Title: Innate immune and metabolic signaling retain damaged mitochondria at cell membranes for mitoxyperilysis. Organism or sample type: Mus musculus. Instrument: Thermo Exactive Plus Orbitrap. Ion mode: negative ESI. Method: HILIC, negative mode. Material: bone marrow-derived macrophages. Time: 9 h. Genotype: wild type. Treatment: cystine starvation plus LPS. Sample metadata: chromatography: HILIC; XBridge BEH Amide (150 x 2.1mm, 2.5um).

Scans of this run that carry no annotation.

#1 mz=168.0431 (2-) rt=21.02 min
BIG PEAKS	78.9587
SMALL PEAKS	168.0431

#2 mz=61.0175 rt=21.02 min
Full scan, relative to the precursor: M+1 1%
BIG PEAKS	61.0175
SMALL PEAKS	60.9926

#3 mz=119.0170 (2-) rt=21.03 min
BIG PEAKS	119.0170
MID-SIZE PEAKS	76.9697; 94.9805
SMALL PEAKS	60.9745; 101.0064; 117.0013; 137.0275

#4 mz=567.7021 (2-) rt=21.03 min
BIG PEAKS	145.0619
MID-SIZE PEAKS	101.0244; 119.0349; 127.0513; 179.0562; 221.0666; 325.1156
SMALL PEAKS	89.0242; 96.0089; 101.0720; 113.0244; 131.0349; 143.0350; 153.0668; 159.0299; 161.0455; 179.0465; 196.0727; 197.0568; 202.0722; 214.0833; 222.0699; 244.0824; 262.0935; 343.1259

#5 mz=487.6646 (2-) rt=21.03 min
BIG PEAKS	113.0357; 153.0672; 221.0669
MID-SIZE PEAKS	89.0241; 96.0091; 101.0243; 119.0352; 131.0464; 161.0456; 179.0464; 179.0562; 197.0574; 214.0838; 262.0926; 311.0991; 409.3345
SMALL PEAKS	71.0134; 73.0291; 89.3422; 92.1519; 97.3545; 111.0564; 114.6889; 137.3682; 183.3841; 196.0730; 207.0101; 431.7882

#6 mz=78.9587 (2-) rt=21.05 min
BIG PEAKS	78.9587
SMALL PEAKS	62.9636

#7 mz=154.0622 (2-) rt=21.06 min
BIG PEAKS	154.0622
MID-SIZE PEAKS	93.0457; 110.0723; 137.0356
SMALL PEAKS	67.0297; 72.0086; 78.9587; 80.0377; 81.0455; 108.0567; 109.0408; 118.0411; 136.0516

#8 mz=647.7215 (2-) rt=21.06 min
BIG PEAKS	127.0513; 179.0463; 383.1196; 545.1716
MID-SIZE PEAKS	96.0090; 101.0243; 119.0350; 125.0245; 153.0671; 161.0456; 179.0560; 221.0667; 307.1047; 325.1153
SMALL PEAKS	99.0088; 109.0406; 111.0564; 113.0243; 119.0249; 131.0351; 137.0356; 143.0349; 197.0570; 202.0723; 299.0893; 323.0984; 365.1083; 546.1766

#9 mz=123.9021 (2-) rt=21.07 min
BIG PEAKS	123.9020
SMALL PEAKS	79.9571

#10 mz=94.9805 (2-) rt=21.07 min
BIG PEAKS	76.9697; 94.9805

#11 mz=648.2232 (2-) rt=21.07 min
BIG PEAKS	101.0243; 127.0513; 179.0464; 383.1198; 545.1716
MID-SIZE PEAKS	96.0090; 113.0245; 119.0350; 125.0244; 137.0358; 153.0671; 161.0456; 179.0561; 221.0667; 307.1048; 325.1158; 546.1773
SMALL PEAKS	111.0563; 119.0251; 131.0351; 143.0351; 180.0498; 197.0571; 202.0723; 299.0887; 323.1000; 365.1091; 384.1241

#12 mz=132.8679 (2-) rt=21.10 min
BIG PEAKS	132.8679
MID-SIZE PEAKS	71.0134; 115.0036
SMALL PEAKS	72.9927; 89.0243

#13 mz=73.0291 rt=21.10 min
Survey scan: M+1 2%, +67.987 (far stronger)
BIG PEAKS	73.0291
SMALL PEAKS	60.9705

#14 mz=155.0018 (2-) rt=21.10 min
BIG PEAKS	78.9586; 94.0490; 96.9695; 138.0391
MID-SIZE PEAKS	53.0762; 59.0133; 69.6513; 72.9927; 73.0291; 81.4574; 84.1186; 93.0456; 104.2962; 105.7553; 106.8587; 110.4857; 111.0759; 138.0344; 150.8070; 151.8568; 172.9578
SMALL PEAKS	55.6282; 55.7825; 62.4003

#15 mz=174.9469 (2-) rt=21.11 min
BIG PEAKS	78.9587
SMALL PEAKS	59.0132; 156.9366; 156.9444; 174.9471

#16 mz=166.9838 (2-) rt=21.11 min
BIG PEAKS	148.9732; 166.9837
SMALL PEAKS	78.9587; 138.9525; 184.9942

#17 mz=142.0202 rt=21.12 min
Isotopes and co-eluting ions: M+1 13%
BIG PEAKS	59.0133; 60.0166
MID-SIZE PEAKS	80.9631
SMALL PEAKS	78.9587

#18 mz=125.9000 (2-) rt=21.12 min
BIG PEAKS	125.8998
SMALL PEAKS	126.0563

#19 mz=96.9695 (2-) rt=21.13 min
BIG PEAKS	78.9587
MID-SIZE PEAKS	96.9695

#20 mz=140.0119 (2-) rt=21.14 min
BIG PEAKS	78.9587
SMALL PEAKS	140.0118

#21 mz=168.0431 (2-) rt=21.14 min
BIG PEAKS	78.9587
SMALL PEAKS	168.0431

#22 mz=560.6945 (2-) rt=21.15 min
BIG PEAKS	113.0356; 131.0462; 153.0670; 179.0561; 221.0666
MID-SIZE PEAKS	89.0242; 96.0090; 101.0243; 113.0246; 119.0350; 161.0455; 179.0463; 196.0730; 197.0569; 214.0830; 262.0925; 295.1411; 311.0997; 313.1517; 383.1188
SMALL PEAKS	85.0293; 111.0564; 119.0249; 131.0349; 202.0722; 212.1038; 244.0829; 586.2006

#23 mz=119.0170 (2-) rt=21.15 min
BIG PEAKS	119.0170
MID-SIZE PEAKS	76.9697; 94.9805
SMALL PEAKS	60.9745; 101.0063; 117.0014; 137.0273

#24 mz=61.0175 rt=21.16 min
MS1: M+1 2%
BIG PEAKS	61.0175
SMALL PEAKS	60.9925

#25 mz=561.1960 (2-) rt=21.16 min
BIG PEAKS	101.0244; 113.0357; 131.0461; 153.0670; 221.0667
MID-SIZE PEAKS	89.0242; 96.0090; 113.0244; 119.0349; 131.0349; 161.0454; 179.0464; 179.0563; 196.0727; 197.0567; 214.0833; 262.0932; 295.1412; 311.0996; 313.1519; 383.1194
SMALL PEAKS	111.0563; 115.0876; 154.0704; 202.0723; 222.0702; 244.0826; 267.1100

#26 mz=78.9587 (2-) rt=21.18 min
BIG PEAKS	78.9587

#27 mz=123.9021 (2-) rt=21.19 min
BIG PEAKS	123.9020
SMALL PEAKS	79.9570

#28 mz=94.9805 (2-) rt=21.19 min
BIG PEAKS	76.9697; 94.9805

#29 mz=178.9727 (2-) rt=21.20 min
BIG PEAKS	96.9695
MID-SIZE PEAKS	78.9587

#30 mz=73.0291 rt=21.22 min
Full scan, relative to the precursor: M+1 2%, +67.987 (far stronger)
BIG PEAKS	73.0291
SMALL PEAKS	54.7490; 71.0464

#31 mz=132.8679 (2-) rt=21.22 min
BIG PEAKS	132.8679
SMALL PEAKS	71.0134; 89.0242; 115.0037

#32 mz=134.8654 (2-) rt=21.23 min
BIG PEAKS	134.8654
SMALL PEAKS	75.0084

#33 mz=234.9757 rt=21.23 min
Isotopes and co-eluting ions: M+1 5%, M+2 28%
BIG PEAKS	59.0133
SMALL PEAKS	131.9727; 175.9624

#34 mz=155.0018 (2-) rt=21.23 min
BIG PEAKS	78.9587; 96.9696; 138.0391
MID-SIZE PEAKS	94.0491; 172.9577
SMALL PEAKS	55.6120; 55.7476; 57.2985; 59.0132; 73.0292; 73.9988; 97.4633; 110.2286; 125.2872; 136.9177; 161.8085

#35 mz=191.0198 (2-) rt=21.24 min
BIG PEAKS	87.0086; 111.0087
MID-SIZE PEAKS	85.0293
SMALL PEAKS	57.0339; 59.0132; 129.0193; 131.0461; 161.0570; 191.0198

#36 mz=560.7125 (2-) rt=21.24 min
BIG PEAKS	101.0244; 179.0463; 221.0665; 295.1412; 313.1519
MID-SIZE PEAKS	89.0242; 96.0090; 113.0244; 113.0357; 115.0876; 119.0350; 131.0349; 153.0669; 161.0452; 179.0560; 202.0721; 212.1046; 262.0931; 383.1195; 502.1679
SMALL PEAKS	100.0404; 119.0252; 125.0245; 137.0356; 197.0567; 296.1441; 636.2740; 1029.5398

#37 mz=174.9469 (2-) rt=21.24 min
BIG PEAKS	78.9587
SMALL PEAKS	59.0132; 156.9366; 156.9443; 174.9471

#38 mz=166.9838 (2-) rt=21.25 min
BIG PEAKS	148.9732; 166.9838
SMALL PEAKS	78.9587; 138.9525; 184.9942

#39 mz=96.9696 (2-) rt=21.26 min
BIG PEAKS	78.9587
MID-SIZE PEAKS	96.9695

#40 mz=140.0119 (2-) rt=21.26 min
BIG PEAKS	78.9587
SMALL PEAKS	140.0119

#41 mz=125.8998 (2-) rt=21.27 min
BIG PEAKS	125.8998

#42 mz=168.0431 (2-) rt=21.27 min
BIG PEAKS	78.9587
SMALL PEAKS	168.0432

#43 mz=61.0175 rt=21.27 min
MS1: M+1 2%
BIG PEAKS	61.0175
SMALL PEAKS	60.9926

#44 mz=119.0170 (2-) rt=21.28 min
BIG PEAKS	119.0170
MID-SIZE PEAKS	76.9697; 94.9805
SMALL PEAKS	60.9745; 101.0064; 117.0012; 137.0275

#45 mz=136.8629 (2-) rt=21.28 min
BIG PEAKS	136.8628
SMALL PEAKS	59.0133; 78.9587; 92.9770; 93.0456; 94.9806

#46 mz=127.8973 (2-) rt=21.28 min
BIG PEAKS	127.8974
SMALL PEAKS	51.8063; 55.6396; 60.0221; 62.4931; 70.5128; 70.6291; 78.3513; 86.0245; 107.6462; 111.9873; 133.0278; 137.4205

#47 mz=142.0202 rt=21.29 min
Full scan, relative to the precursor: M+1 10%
BIG PEAKS	59.0133; 60.0166
MID-SIZE PEAKS	80.9630
SMALL PEAKS	78.9588; 142.0206

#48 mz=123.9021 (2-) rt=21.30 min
BIG PEAKS	123.9020
SMALL PEAKS	124.0074

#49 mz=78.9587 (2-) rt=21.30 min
BIG PEAKS	78.9587

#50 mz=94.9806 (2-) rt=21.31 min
BIG PEAKS	76.9697; 94.9805

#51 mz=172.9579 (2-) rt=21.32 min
BIG PEAKS	154.9474
MID-SIZE PEAKS	172.9579
SMALL PEAKS	111.0815
